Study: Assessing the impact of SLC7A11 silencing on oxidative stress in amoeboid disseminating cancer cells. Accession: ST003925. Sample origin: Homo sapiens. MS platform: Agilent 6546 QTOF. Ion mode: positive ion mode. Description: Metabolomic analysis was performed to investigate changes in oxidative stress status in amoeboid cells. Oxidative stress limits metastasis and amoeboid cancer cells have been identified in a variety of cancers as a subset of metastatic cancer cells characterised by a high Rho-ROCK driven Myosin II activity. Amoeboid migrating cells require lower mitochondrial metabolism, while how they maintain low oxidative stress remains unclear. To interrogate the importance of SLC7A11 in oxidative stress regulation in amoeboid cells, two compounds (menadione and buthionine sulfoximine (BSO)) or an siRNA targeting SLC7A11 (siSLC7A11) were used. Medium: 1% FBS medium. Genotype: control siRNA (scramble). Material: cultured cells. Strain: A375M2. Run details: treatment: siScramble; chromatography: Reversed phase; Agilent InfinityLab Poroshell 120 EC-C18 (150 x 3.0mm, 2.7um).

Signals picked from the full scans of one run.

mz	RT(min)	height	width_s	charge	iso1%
327.076	19.10	6.9e3	5	-	-
389.361	19.10	6.4e3	35	-	-
409.235	19.10	5.3e3	7	-	-
659.256	19.12	1.8e4	5	-	-
313.233	19.12	1.3e4	7	-	-
200.200	19.12	1.0e4	7	-	-
472.227	19.12	9.2e3	6	-	-
354.408	19.13	2.1e4	5	-	-
382.314	19.13	1.2e4	8	-	-
539.316	19.13	1.2e4	7	1	38
562.867	19.13	9.4e3	18	-	-
365.287	19.13	9.2e3	7	-	-
358.348	19.15	1.4e4	42	-	-
321.261	19.15	9.7e3	7	-	-
255.192	19.15	9.4e3	8	-	-
559.888	19.15	7.7e3	16	2	58
789.354	19.15	6.9e3	8	-	-
241.176	19.15	5.6e3	5	-	-
642.235	19.17	1.0e4	7	1	34
1081.541	19.17	9.5e3	5	1	48
1059.561	19.17	7.7e3	4	-	-
710.222	19.17	7.4e3	7	-	-
571.217	19.17	5.7e3	4	-	-
562.365	19.18	1.4e4	21	-	-
691.260	19.18	8.8e3	6	1	62
397.139	19.18	7.6e3	6	-	-
1103.526	19.18	6.6e3	4	-	-
787.410	19.18	5.9e3	5	-	-
385.290	19.18	5.9e3	41	-	-
273.146	19.18	5.3e3	8	-	-
351.176	19.20	2.5e4	14	1	26
611.243	19.20	1.4e4	6	1	37
618.312	19.20	1.2e4	8	1	46
322.200	19.20	1.1e4	7	-	-
324.194	19.20	8.6e3	7	-	-
787.418	19.20	6.3e3	5	-	-
584.379	19.20	6.0e3	11	-	-
713.331	19.20	5.6e3	15	-	-
359.351	19.20	5.5e3	43	-	-
232.111	19.22	1.6e4	6	-	-
596.331	19.22	1.1e4	6	1	37
127.072	19.22	5.6e3	28	-	-
549.227	19.23	1.5e4	6	-	-
199.111	19.23	9.0e3	5	-	-
505.201	19.23	7.9e3	5	-	-
789.428	19.23	5.8e3	7	-	-
353.191	19.25	1.1e4	18	-	-
363.248	19.25	8.6e3	41	-	-
463.191	19.25	6.6e3	4	-	-
405.165	19.25	5.8e3	8	-	-
358.977	19.27	1.3e4	6	-	-
360.976	19.27	8.4e3	6	-	-
679.429	19.27	6.4e3	10	-	-
798.589	19.27	5.5e3	9	-	-
407.202	19.28	6.9e3	5	-	-
523.247	19.28	5.7e3	24	-	-
365.191	19.28	5.6e3	36	-	-
415.406	19.28	5.4e3	15	-	-
497.219	19.30	2.1e4	6	1	29
409.217	19.30	1.3e4	7	1	32
363.176	19.30	1.2e4	9	-	-
636.354	19.30	7.0e3	16	1	46
810.584	19.30	5.1e3	42	-	-
467.201	19.32	9.2e3	4	-	-
444.402	19.32	8.7e3	7	-	-
181.157	19.32	8.2e3	8	-	-
335.254	19.32	7.8e3	9	-	-
1057.715	19.32	7.5e3	24	1	65
541.356	19.32	5.8e3	22	-	-
383.159	19.33	1.1e4	8	1	26
773.433	19.33	5.2e3	6	-	-
185.131	19.35	1.3e4	7	-	-
837.340	19.35	6.8e3	5	-	-
876.565	19.35	5.5e3	64	-	-
381.144	19.37	2.5e4	9	1	31
328.171	19.37	1.7e4	9	-	-
540.854	19.37	1.2e4	19	-	-
157.100	19.37	1.1e4	11	-	-
105.033	19.37	8.5e3	7	-	-
832.574	19.37	7.0e3	50	-	-
551.280	19.37	5.9e3	5	-	-
249.156	19.37	5.8e3	60	-	-
509.431	19.37	5.4e3	4	-	-
865.536	19.38	2.6e4	6	1	56
679.278	19.38	1.7e4	4	-	-
243.134	19.38	1.4e4	6	-	-
103.053	19.38	9.3e3	6	-	-
131.048	19.38	8.7e3	6	-	-
881.532	19.38	8.1e3	5	1	72
330.156	19.38	7.0e3	4	-	-
597.264	19.40	1.1e4	4	-	-
533.363	19.40	5.2e3	14	-	-
496.418	19.40	5.1e3	24	-	-
540.353	19.42	1.4e4	23	-	-
633.248	19.42	9.5e3	9	-	-
315.154	19.42	8.1e3	23	-	-
945.665	19.42	7.0e3	28	-	-
537.875	19.42	6.6e3	18	-	-
329.172	19.42	5.7e3	10	-	-
115.054	19.42	5.5e3	14	-	-
